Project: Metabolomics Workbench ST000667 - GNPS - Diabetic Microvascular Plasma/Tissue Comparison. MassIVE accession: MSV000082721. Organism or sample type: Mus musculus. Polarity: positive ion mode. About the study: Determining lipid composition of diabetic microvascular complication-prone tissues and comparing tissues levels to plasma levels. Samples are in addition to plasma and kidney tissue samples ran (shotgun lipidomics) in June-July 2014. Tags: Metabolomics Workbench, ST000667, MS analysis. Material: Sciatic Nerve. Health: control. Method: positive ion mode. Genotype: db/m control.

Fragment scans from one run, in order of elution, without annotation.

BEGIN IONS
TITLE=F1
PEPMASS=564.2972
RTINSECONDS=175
161.9619 3
443.2252 56
461.2340 31
479.2395 3
504.2752 100
522.2831 5
522.3057 2
564.2969 24
END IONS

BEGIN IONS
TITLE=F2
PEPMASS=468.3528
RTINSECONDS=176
57.0384 4
62.0613 6
142.0255 4
155.0076 5
283.1756 13
294.3141 43
295.3198 28
296.3217 91
312.3272 16
313.3324 14
314.3304 58
327.3324 11
393.2966 6
394.2970 14
407.3027 6
425.3057 53
450.3285 100
451.2155 7
451.3632 7
END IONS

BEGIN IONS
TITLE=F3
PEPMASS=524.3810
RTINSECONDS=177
59.0631 17
184.0746 12
195.0429 3
217.0272 3
265.2527 2
294.3098 5
339.1001 4
339.2903 28
451.2193 3
466.2983 2
466.3215 3
466.3358 17
492.3355 6
504.2818 6
506.3557 6
507.4163 5
524.3747 100
END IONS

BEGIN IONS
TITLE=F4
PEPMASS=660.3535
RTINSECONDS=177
116.9642 4
195.0371 100
195.0598 9
448.3175 9
449.2444 9
466.3221 32
598.3229 13
643.3033 3
660.3591 100
END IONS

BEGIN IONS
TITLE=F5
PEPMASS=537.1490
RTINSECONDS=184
128.9518 3
195.0330 15
223.0635 14
267.0031 15
281.0531 23
299.0641 16
310.9189 16
350.8363 13
355.0694 100
356.8994 18
371.1018 55
372.9453 25
374.9388 14
378.9585 14
412.8763 14
412.9064 19
412.9523 43
414.8689 5
416.9306 18
416.9527 14
430.9720 10
431.7751 10
432.9313 19
432.9695 19
433.0003 5
433.0312 10
474.9085 15
476.9676 20
477.0077 25
492.8072 10
520.1339 16
END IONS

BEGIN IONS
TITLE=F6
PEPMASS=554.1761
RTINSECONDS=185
73.0484 3
207.0322 9
223.0630 28
225.0428 4
266.9983 18
268.9789 3
281.0501 24
285.0102 6
297.0812 7
299.0593 4
341.0172 4
355.0698 72
371.1004 100
429.0884 2
445.1189 2
519.1392 5
537.1494 7
554.1750 17
END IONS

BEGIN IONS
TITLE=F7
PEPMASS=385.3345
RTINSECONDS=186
59.0630 10
67.0554 1
81.0660 2
104.0717 3
123.1157 13
124.1249 1
151.1416 2
191.1568 4
221.0246 1
296.2906 18
297.2961 24
311.3144 10
314.3202 6
324.3329 2
368.2845 4
368.3075 7
368.3688 22
368.3841 4
385.3304 100
END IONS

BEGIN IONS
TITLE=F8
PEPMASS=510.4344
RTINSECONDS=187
184.0736 23
283.1800 74
403.9552 22
493.3968 49
510.4359 100
END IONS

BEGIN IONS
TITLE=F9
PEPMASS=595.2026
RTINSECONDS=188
59.0649 32
195.0320 4
410.9117 3
426.8802 10
428.9414 5
448.0793 5
474.9205 5
488.9257 8
534.8825 9
595.2056 100
END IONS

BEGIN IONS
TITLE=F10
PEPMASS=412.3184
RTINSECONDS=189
57.0719 3
59.0675 3
89.0596 15
100.1127 2
107.0683 7
107.0744 5
217.0112 5
217.0228 5
218.0203 9
232.9858 5
275.2567 100
292.9989 6
311.0189 7
323.3173 9
323.3407 4
324.3194 17
338.3376 10
352.0468 4
356.2071 3
377.3364 9
377.3563 4
395.2873 16
395.3023 7
395.3589 4
395.3940 21
412.3140 48
END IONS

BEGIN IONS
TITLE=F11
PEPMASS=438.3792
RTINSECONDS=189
59.0619 5
59.0719 8
89.0600 25
129.1290 6
133.0878 25
133.1084 3
177.1139 21
239.1487 100
256.9685 17
403.3531 10
421.3526 32
438.3739 16
438.3857 60
END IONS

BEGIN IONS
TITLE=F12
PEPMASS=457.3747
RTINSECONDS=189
59.0624 100
85.0271 43
195.0421 29
217.0189 23
232.9802 70
239.0021 32
250.9807 57
256.9554 8
274.9851 34
293.0083 70
293.0414 53
296.2984 35
314.9860 46
341.2344 28
353.0537 29
374.9394 30
396.9713 31
396.9882 15
398.3391 31
399.2451 41
440.2172 32
440.2631 43
END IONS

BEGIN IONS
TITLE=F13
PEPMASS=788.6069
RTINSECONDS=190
89.0666 1
133.0884 2
177.1141 2
184.0754 1
309.2090 3
309.2319 1
310.2113 2
328.2175 3
401.2597 1
443.2682 10
444.2729 19
504.2181 2
522.2194 1
594.4588 2
603.5261 11
603.5510 1
608.4888 1
667.4930 3
668.5101 4
668.5328 6
728.3985 1
728.4651 1
728.4975 1
728.5372 5
728.5557 9
771.5229 1
771.5770 12
788.6041 100
END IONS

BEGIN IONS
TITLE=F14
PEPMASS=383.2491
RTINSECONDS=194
309.2062 2
323.2254 100
341.2367 39
359.2481 6
383.2501 33
END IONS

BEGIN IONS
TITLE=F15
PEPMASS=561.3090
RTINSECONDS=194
217.0172 100
235.0319 2
367.2861 11
501.1073 2
561.3056 16
END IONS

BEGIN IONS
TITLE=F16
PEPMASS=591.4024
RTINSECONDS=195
59.0620 15
471.2585 12
533.3594 100
591.4008 81
END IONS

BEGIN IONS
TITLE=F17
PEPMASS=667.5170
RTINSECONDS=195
309.2094 22
323.2241 39
327.2205 13
341.2345 22
345.1231 1
359.2445 3
359.2568 1
383.2312 1
383.2505 7
401.2608 2
563.2394 1
607.4950 33
625.4873 2
625.5154 3
667.5150 100
END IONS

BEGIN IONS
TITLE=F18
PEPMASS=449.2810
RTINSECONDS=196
59.0634 4
104.9936 12
116.9659 4
315.2197 12
356.0715 6
367.2808 100
389.2465 29
449.2794 38
END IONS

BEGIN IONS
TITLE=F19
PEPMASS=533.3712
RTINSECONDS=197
59.0625 100
123.1140 23
195.0365 15
195.0484 15
END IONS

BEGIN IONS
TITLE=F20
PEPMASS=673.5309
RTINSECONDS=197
329.2435 100
367.2850 15
369.3312 2
389.2657 8
548.0154 6
613.2744 3
613.4973 9
631.5175 11
673.5319 69
END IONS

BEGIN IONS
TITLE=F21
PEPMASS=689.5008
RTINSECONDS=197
343.0476 4
345.2102 4
345.2377 3
405.2184 2
405.2337 14
493.1716 2
629.4760 100
647.4927 19
689.4986 20
END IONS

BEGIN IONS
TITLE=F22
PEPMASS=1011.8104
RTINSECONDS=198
309.2012 6
383.2409 8
667.4716 5
667.5166 100
727.4557 5
727.4843 8
727.5317 5
951.5943 8
951.6739 9
951.7588 11
975.5521 6
1008.6216 8
1011.8184 64
END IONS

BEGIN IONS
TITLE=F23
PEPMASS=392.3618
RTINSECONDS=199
59.0632 100
59.0855 2
71.0873 3
81.0720 6
113.1370 3
123.1178 13
149.0238 58
150.0278 27
167.0355 11
168.0416 4
197.0376 2
204.1942 5
205.1994 4
232.1931 4
234.2042 25
250.2023 5
250.2663 3
271.9409 14
279.1571 3
280.1609 7
289.9559 4
321.3293 6
332.0022 3
351.3163 14
355.2840 2
355.7928 4
357.2626 3
375.3272 3
END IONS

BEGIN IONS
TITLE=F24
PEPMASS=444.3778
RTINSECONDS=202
59.0631 73
235.9747 2
250.1774 5
315.1797 3
323.2296 3
324.2250 6
328.2188 3
341.2392 2
342.2390 3
384.2429 5
402.2561 3
427.3032 7
427.3192 3
444.3804 100
END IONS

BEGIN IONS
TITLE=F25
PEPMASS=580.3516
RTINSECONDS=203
116.9667 9
184.0748 21
195.0358 100
518.2736 3
536.1771 3
562.4171 17
580.3550 13
END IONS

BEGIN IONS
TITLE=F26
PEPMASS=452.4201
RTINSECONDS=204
59.0637 25
89.0619 18
123.1129 3
133.0811 5
133.0864 17
157.0809 10
177.1124 8
239.1469 100
306.1918 4
348.0320 4
392.3858 9
417.2952 10
435.2964 5
435.3686 31
END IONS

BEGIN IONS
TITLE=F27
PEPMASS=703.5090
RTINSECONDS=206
59.0615 2
89.0639 3
372.1069 4
446.1073 4
509.3174 4
509.4424 7
597.2461 9
599.2275 9
643.2260 10
643.3441 10
703.5000 100
END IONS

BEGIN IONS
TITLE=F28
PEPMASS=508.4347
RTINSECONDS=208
59.0639 1
60.0685 1
85.0310 1
149.0230 1
182.1894 1
184.0745 1
195.0343 12
196.0370 3
323.1024 1
367.2824 2
379.1684 8
404.2553 4
435.2261 10
446.3059 1
448.2789 6
491.2747 2
491.3153 11
508.4374 100
END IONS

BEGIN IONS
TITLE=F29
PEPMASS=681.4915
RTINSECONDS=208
133.0808 3
177.1115 1
519.4645 8
583.4482 9
608.3972 11
664.4581 2
679.1650 5
681.4998 100
END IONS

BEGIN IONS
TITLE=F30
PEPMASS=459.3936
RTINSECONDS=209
59.0625 61
59.0847 2
274.9721 2
294.9528 19
386.3079 3
398.9745 11
459.3988 100
END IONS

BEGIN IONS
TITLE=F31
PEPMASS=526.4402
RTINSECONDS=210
73.0463 1
89.0623 3
133.0856 3
133.0901 2
149.0461 2
267.1212 9
281.1374 3
326.9621 13
327.2052 34
415.0292 12
431.0636 6
466.2721 3
466.3231 6
509.3428 6
509.4174 9
526.4351 100
END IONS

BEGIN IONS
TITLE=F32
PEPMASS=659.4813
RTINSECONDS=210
89.0571 1
133.0830 11
177.1122 2
597.1667 8
597.3184 8
599.2723 4
642.4620 12
650.9743 13
659.4798 100
END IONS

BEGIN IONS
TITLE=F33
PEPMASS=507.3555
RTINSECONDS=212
59.0628 20
116.9655 9
195.0353 74
298.9850 2
299.0167 2
316.9996 5
322.9078 3
327.0025 2
338.9476 3
340.8926 12
340.9382 3
380.9859 12
402.8908 3
403.0679 3
420.9815 2
427.0027 4
427.3411 9
444.9376 3
446.9519 13
446.9746 4
447.2779 4
447.3029 4
449.3130 13
463.1729 3
470.9460 2
472.3498 4
490.2326 2
490.4123 3
507.3552 100
END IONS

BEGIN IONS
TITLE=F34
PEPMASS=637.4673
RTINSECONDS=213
89.0570 4
89.0690 1
117.0890 2
133.0871 4
177.1104 5
195.0361 4
199.1292 2
341.3448 4
355.7840 1
447.9709 3
463.0105 1
463.9980 2
471.1727 2
475.4282 9
525.9989 1
526.0160 8
531.2445 3
531.2754 6
533.2534 1
542.0429 5
549.2448 2
557.2282 2
557.4514 4
559.1705 1
574.3163 3
575.1452 1
575.2129 7
577.1337 3
593.2030 1
593.2374 3
605.5014 2
619.2844 3
620.3975 2
628.9444 4
628.9650 6
637.4677 100
END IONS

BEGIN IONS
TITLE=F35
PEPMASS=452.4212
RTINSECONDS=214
59.0636 57
89.0641 15
121.1044 9
133.0842 21
149.1299 3
177.1087 2
177.1208 4
239.1494 100
311.2606 3
317.1847 3
435.2849 7
435.3403 17
435.3726 46
END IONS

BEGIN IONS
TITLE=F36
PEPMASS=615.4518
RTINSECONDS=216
89.0602 3
133.0859 6
195.0356 6
224.0621 3
265.1679 2
267.0027 2
328.0874 2
341.3299 4
355.0829 1
415.2539 2
416.2466 2
421.2358 12
460.0219 2
490.0550 3
555.2737 3
564.0831 1
573.1628 4
606.9329 14
606.9557 3
615.4542 100
END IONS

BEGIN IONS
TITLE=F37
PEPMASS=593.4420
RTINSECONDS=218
87.0461 1
89.0608 3
89.0648 1
116.9624 1
116.9731 1
133.0858 6
134.9867 1
135.0966 1
177.1132 5
184.0746 2
195.0343 15
221.1346 3
221.9332 1
222.1930 1
243.1512 1
265.1653 3
333.7805 1
341.3365 1
385.3695 1
399.2491 2
399.2634 2
399.8149 1
427.2014 3
458.7974 5
514.9607 1
531.2123 4
533.1332 1
533.2343 1
535.3694 4
576.4172 2
584.9283 31
591.3710 2
591.5065 2
593.4438 100
END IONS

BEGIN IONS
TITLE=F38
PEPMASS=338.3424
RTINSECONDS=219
57.0721 3
59.0624 15
60.0647 3
83.0895 4
100.0775 3
104.9925 6
111.1177 7
135.1074 4
142.1221 1
144.1068 9
148.9215 1
149.0257 5
158.0128 6
171.1384 6
195.1192 6
201.0496 6
202.0520 3
204.1770 8
234.9570 7
237.0851 5
277.9528 2
278.0305 2
279.0858 6
280.0925 41
303.3012 36
321.2449 24
321.3134 6
338.3418 100
END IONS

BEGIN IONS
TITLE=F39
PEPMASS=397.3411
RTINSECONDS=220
59.0624 27
71.0871 8
83.0895 10
98.9768 10
101.0621 8
111.0886 11
149.0205 41
149.0284 7
150.0261 30
187.1115 11
190.9505 15
195.0330 15
216.9498 100
217.0207 40
232.9581 16
232.9830 25
250.0797 13
256.9618 74
256.9877 12
262.1614 36
274.9727 55
277.0233 31
277.0319 36
278.9348 14
293.0065 9
293.0283 18
295.0284 14
314.9856 14
316.9951 5
317.0253 14
332.9987 10
337.0984 20
338.9673 30
380.2187 67
380.3029 26
380.3269 21
END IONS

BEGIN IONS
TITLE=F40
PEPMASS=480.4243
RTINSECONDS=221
73.0489 5
83.0831 3
116.9679 5
127.0763 28
127.0900 5
133.0890 18
177.1069 4
207.0291 23
223.0625 40
239.1475 2
253.0883 3
265.2646 10
281.0523 51
281.0922 5
286.3140 23
297.0881 13
299.0781 18
314.9793 6
315.9921 6
338.2044 9
339.2913 30
341.0107 10
355.0691 21
371.1024 20
376.0257 3
420.0144 10
420.1967 10
445.3719 14
460.0630 10
463.1328 41
463.4052 100
480.4231 67
END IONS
